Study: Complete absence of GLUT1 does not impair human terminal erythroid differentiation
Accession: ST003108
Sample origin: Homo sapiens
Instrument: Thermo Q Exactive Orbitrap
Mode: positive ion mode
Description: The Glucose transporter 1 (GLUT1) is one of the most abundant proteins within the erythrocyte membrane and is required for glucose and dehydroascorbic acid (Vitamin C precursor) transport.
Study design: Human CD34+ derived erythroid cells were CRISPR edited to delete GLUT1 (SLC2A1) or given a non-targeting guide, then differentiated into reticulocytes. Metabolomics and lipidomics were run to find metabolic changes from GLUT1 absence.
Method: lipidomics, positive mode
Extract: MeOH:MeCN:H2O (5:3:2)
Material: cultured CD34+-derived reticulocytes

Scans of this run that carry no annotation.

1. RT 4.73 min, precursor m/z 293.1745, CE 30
(101.0601, 30)  (109.8676, 18)  (123.0815, 20)  (127.9547, 16)  (207.2077, 19)  (237.1117, 39)  (293.1737, 100)

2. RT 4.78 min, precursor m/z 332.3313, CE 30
(68.0785, 21)  (92.1049, 31)  (124.1211, 21)  (179.8797, 22)  (240.2691, 26)  (246.2332, 23)  (260.1697, 24)  (265.7296, 28)  (271.7164, 23)  (279.6971, 27)  (332.3301, 100)

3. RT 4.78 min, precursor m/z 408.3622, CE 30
(92.1017, 97)  (143.0259, 51)  (324.4034, 48)  (408.3610, 100)

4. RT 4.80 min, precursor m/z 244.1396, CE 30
(101.0087, 27)  (101.9503, 9)  (119.0192, 100)  (124.0248, 8)  (137.0296, 32)  (137.9710, 3)  (142.0350, 62)  (143.0555, 5)  (160.0456, 20)  (160.9869, 5)  (161.0658, 92)  (179.0763, 49)  (179.9785, 5)  (184.0820, 10)

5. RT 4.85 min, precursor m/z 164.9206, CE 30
(74.9730, 8)  (87.0007, 9)  (92.1029, 10)  (119.0190, 15)  (131.0791, 11)  (142.0352, 18)  (164.9202, 100)

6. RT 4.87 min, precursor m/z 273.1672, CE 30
(74.0853, 9)  (79.0993, 9)  (92.1031, 20)  (150.9317, 10)  (165.0353, 11)  (273.1661, 100)

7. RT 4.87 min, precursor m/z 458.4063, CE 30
(50.9026, 18)  (59.0614, 26)  (74.9391, 25)  (140.1433, 40)  (145.8572, 30)  (182.8517, 25)  (248.8389, 29)  (395.4097, 100)

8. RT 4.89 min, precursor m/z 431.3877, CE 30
(59.0612, 100)  (92.1013, 40)  (158.1592, 35)  (278.7218, 34)  (395.4111, 70)

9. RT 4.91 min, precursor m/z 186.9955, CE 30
(81.0706, 7)  (88.9988, 8)  (92.1054, 10)  (104.9927, 100)  (121.9713, 9)

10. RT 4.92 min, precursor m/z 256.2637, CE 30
(69.9235, 20)  (72.0866, 19)  (95.9928, 24)  (140.1429, 24)  (154.1042, 20)  (193.9091, 20)  (256.2626, 100)

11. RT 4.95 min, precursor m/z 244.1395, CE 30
(79.0745, 11)  (94.9158, 11)  (101.0086, 21)  (119.0192, 100)  (137.0293, 34)  (142.0351, 70)  (160.0454, 18)  (161.0659, 92)  (179.0761, 62)

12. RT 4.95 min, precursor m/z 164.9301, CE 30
(62.9824, 23)  (86.0155, 8)  (92.1008, 14)  (119.0191, 18)  (123.0804, 10)  (142.0352, 46)  (164.9307, 100)

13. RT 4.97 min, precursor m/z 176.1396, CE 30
(65.3432, 41)  (67.6160, 35)  (74.2963, 35)  (78.2859, 40)  (118.0867, 74)  (139.5996, 45)  (148.5894, 53)  (176.1429, 100)

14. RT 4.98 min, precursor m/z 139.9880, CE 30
(74.0972, 44)  (92.1047, 27)  (98.9758, 69)  (98.9841, 27)  (111.0656, 46)  (112.0755, 41)  (116.9720, 100)  (116.9856, 30)
